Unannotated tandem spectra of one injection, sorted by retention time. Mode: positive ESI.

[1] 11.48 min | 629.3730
629.3752 100
83.0500 9
117.0895 9
185.0365 7
497.2664 7
438.2186 7
438.2976 7
371.3068 7
265.0168 6
485.8407 6
585.3989 6
626.6764 6
317.2255 6
353.1680 6
564.9951 6
277.2149 6
452.4684 6
626.4521 6

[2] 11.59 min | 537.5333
282.2798 100
283.2827 62
311.2925 40
262.2549 37
299.3040 32
299.0579 28
265.2744 23
264.2666 20
515.8434 19
256.2653 19
336.8127 19
284.2880 18
491.0067 18
210.2217 17
315.3391 16
208.9727 15
300.3005 14
318.7760 14

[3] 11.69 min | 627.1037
625.5466 100
369.3152 27
447.2815 27
175.1355 22
604.9802 20
96.0880 20
201.1503 20
115.0835 19
273.1945 19
573.4834 18
186.1261 18
516.8725 18
592.4865 18
317.9243 17
591.4998 17
250.1476 17
367.2503 17
314.2911 16

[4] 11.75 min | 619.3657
619.3707 100
477.9920 27
558.0295 24
540.0104 23
80.9456 19
569.3161 18
475.9980 17
252.2711 16
227.9240 16
96.0861 15
217.0783 15
333.9361 15
586.4325 15
186.9663 15
487.2954 14
180.9033 14
416.9598 14
188.9749 14

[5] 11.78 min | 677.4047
677.4106 100
264.2596 14
115.1089 14
471.3413 14
509.3483 13
242.2813 12
131.0335 12
388.2778 12
674.3398 12
367.2465 12
589.3678 12
629.2250 11
310.3110 11
495.2702 11
588.2579 11
540.9637 11
292.2945 10
551.3205 10

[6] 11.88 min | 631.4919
631.4922 100
245.2211 16
583.4294 15
139.0722 15
565.9741 15
319.2216 14
257.2468 14
474.3116 14
474.9922 14
593.4108 14
234.1276 13
235.1263 13
439.9392 13
570.5849 13
531.3854 13
461.7849 12
514.5672 12
629.5587 12

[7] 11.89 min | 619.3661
619.3652 100
477.9996 51
415.9711 48
395.9707 36
97.0632 35
95.0836 34
97.1023 34
99.0829 32
305.2068 32
351.9592 31
489.2386 31
180.9682 30
158.9618 30
163.1494 30
272.7619 30
541.0119 29
319.2134 29
311.9601 28

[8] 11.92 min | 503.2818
503.2824 100
457.2803 26
82.9432 17
497.9382 17
501.3257 16
282.3000 15
500.5721 15
175.0564 15
400.2379 14
95.0874 14
258.2743 14
399.2299 13
501.3751 13
334.3148 13
376.7440 13
348.1466 12
177.1139 12
486.5903 12

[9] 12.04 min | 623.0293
620.3655 100
619.3989 71
411.0149 63
620.4533 63
188.0663 63
619.5975 62
619.3481 57
372.2812 55
396.9713 54
429.2801 53
472.7889 53
269.9714 52
475.9928 52
116.0943 51
333.1887 51
573.3748 50
351.2912 49
204.1843 48

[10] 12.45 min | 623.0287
623.0307 100
540.0042 66
620.3737 62
619.3615 39
387.3157 33
558.0290 30
475.9932 29
567.3344 28
374.0056 28
57.0287 26
363.1750 23
116.0901 22
540.8262 22
352.2809 22
115.0862 21
476.9956 21
419.2410 19
568.3361 19

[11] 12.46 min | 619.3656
619.3652 100
540.0229 31
560.4956 27
558.0162 27
413.9914 23
101.0572 22
307.2687 21
262.2451 21
156.1344 21
349.9770 20
115.0940 20
336.2615 20
573.3647 19
264.2694 19
505.3904 19
443.2842 19
311.2854 18
562.3702 18

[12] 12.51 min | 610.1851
355.0686 100
299.0609 52
239.0957 45
356.0688 36
267.0030 26
285.0097 25
147.0655 25
286.0103 21
300.0572 20
489.0588 20
281.0536 19
149.0440 18
221.0835 18
357.0659 17
400.9871 14
150.0478 13
420.9951 13
287.0047 13

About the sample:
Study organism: Homo sapiens
Acquired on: maXis
Preparation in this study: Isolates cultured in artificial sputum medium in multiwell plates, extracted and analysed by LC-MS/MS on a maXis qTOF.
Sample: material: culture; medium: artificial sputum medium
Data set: CF Strains ASM Media
Repository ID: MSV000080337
